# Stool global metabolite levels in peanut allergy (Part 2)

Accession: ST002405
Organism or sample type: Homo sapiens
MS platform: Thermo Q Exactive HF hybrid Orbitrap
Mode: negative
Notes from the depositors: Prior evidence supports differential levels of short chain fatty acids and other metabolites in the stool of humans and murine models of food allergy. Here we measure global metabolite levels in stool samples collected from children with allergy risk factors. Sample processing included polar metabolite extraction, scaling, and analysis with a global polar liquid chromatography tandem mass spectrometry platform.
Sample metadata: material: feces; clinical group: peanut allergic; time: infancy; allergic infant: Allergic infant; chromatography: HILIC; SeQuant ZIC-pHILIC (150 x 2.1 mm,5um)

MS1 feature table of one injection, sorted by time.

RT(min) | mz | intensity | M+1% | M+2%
4.75 | 285.0730 | 3.5e5 | 17 | -
4.75 | 255.0864 | 3.4e5 | 13 | -
4.75 | 196.9999 | 2.1e5 | 17 | -
4.75 | 298.1410 | 2.1e5 | - | -
4.75 | 395.0081 | 1.9e5 | - | -
4.75 | 144.9748 | 1.9e5 | - | -
4.75 | 126.0383 | 1.8e5 | - | -
4.75 | 122.0525 | 9.5e4 | - | -
4.75 | 189.0303 | 9.2e4 | - | -
4.75 | 340.0967 | 8.8e4 | - | -
4.75 | 125.0096 | 8.6e4 | - | -
4.75 | 112.9871 | 7.7e4 | - | -
4.75 | 269.1395 | 7.2e4 | - | -
4.75 | 366.1458 | 6.2e4 | - | -
4.75 | 167.0347 | 6.2e4 | - | -
4.75 | 105.0547 | 5.6e4 | - | -
4.77 | 221.0929 | 2.5e5 | 16 | -
4.77 | 153.0663 | 2.2e5 | - | -
4.77 | 234.1015 | 2.0e5 | - | -
4.77 | 123.9014 | 1.0e5 | - | -
4.77 | 109.0398 | 7.0e4 | - | -
4.77 | 203.9970 | 6.0e4 | - | -
4.80 | 257.0666 | 2.7e5 | - | -
4.80 | 152.9858 | 1.1e5 | - | -
4.80 | 198.0405 | 9.8e4 | - | -
4.80 | 129.0549 | 8.8e4 | - | -
4.80 | 136.0761 | 6.5e4 | - | -
4.80 | 255.0443 | 6.1e4 | - | -
4.82 | 333.1345 | 1.3e5 | - | -
4.82 | 116.0709 | 9.8e4 | - | -
4.82 | 93.0337 | 9.3e4 | - | -
4.82 | 126.0553 | 7.1e4 | - | -
4.85 | 290.1447 | 1.7e5 | - | -
4.85 | 113.0235 | 1.7e5 | - | -
4.85 | 130.0865 | 9.0e4 | - | -
4.85 | 198.0768 | 7.3e4 | - | -
4.85 | 222.9917 | 7.3e4 | - | -
4.85 | 88.0395 | 6.6e4 | - | -
4.85 | 581.2967 | 6.3e4 | - | -
4.85 | 172.0611 | 6.2e4 | - | -
4.85 | 145.0500 | 6.2e4 | - | -
4.85 | 345.1666 | 5.6e4 | - | -
4.88 | 142.0504 | 9.6e4 | - | -
4.88 | 189.0748 | 9.2e4 | - | -
4.88 | 245.1141 | 8.3e4 | - | -
4.88 | 271.0824 | 5.8e4 | - | -
4.90 | 152.0823 | 2.1e5 | - | -
4.90 | 179.0375 | 1.4e5 | - | -
4.90 | 185.0928 | 1.0e5 | - | -
4.90 | 216.0776 | 9.5e4 | - | -
4.90 | 83.0127 | 8.3e4 | - | -
4.90 | 215.0557 | 7.7e4 | - | -
4.90 | 91.0543 | 6.9e4 | - | -
4.90 | 318.6551 | 6.1e4 | - | -
4.90 | 377.1933 | 5.8e4 | - | -
4.93 | 381.1034 | 1.7e5 | - | -
4.93 | 243.0874 | 7.4e4 | - | -
4.93 | 290.6464 | 7.2e4 | - | -
4.96 | 212.1036 | 3.4e5 | - | -
4.96 | 402.0889 | 2.1e5 | - | -
4.96 | 272.1616 | 1.6e5 | - | -
4.96 | 220.0613 | 1.4e5 | - | -
4.96 | 116.0709 | 1.0e5 | - | -
4.96 | 125.0598 | 1.0e5 | - | -
4.96 | 399.0753 | 9.3e4 | - | -
4.96 | 147.0294 | 9.3e4 | - | -
4.96 | 101.0235 | 8.3e4 | - | -
4.96 | 187.0718 | 7.1e4 | - | -
4.96 | 165.0664 | 6.2e4 | - | -
4.96 | 90.9701 | 6.1e4 | - | -
4.98 | 424.1808 | 2.3e5 | 28 | -
4.98 | 106.0401 | 1.7e5 | - | -
4.98 | 280.1382 | 1.1e5 | - | -
4.98 | 113.0235 | 9.3e4 | - | -
4.98 | 201.0763 | 9.2e4 | - | -
4.98 | 127.0393 | 7.6e4 | - | -
4.98 | 380.1827 | 7.4e4 | - | -
4.98 | 523.0940 | 6.8e4 | - | -
4.98 | 301.1388 | 6.5e4 | - | -
4.98 | 91.0388 | 5.7e4 | - | -
5.01 | 131.0342 | 2.1e5 | - | -
5.01 | 300.0813 | 1.7e5 | 15 | -
5.01 | 153.0662 | 1.4e5 | - | -
5.01 | 99.0078 | 1.3e5 | - | -
5.01 | 137.0579 | 9.0e4 | - | -
5.01 | 368.1459 | 8.6e4 | - | -
5.01 | 114.9353 | 8.3e4 | - | -
5.01 | 321.0823 | 7.3e4 | - | -
5.01 | 397.1726 | 6.8e4 | - | -
5.01 | 316.1511 | 6.1e4 | - | -
5.04 | 183.0770 | 1.6e5 | - | -
5.04 | 87.2369 | 1.6e5 | - | -
5.04 | 229.5828 | 1.6e5 | - | -
5.04 | 385.1139 | 1.3e5 | - | -
5.04 | 328.1877 | 1.2e5 | - | -
5.04 | 267.0920 | 9.1e4 | - | -
5.04 | 171.0293 | 7.0e4 | - | -
5.04 | 174.0225 | 6.5e4 | - | -
5.04 | 100.0393 | 5.8e4 | - | -
5.07 | 280.1191 | 1.7e5 | - | -
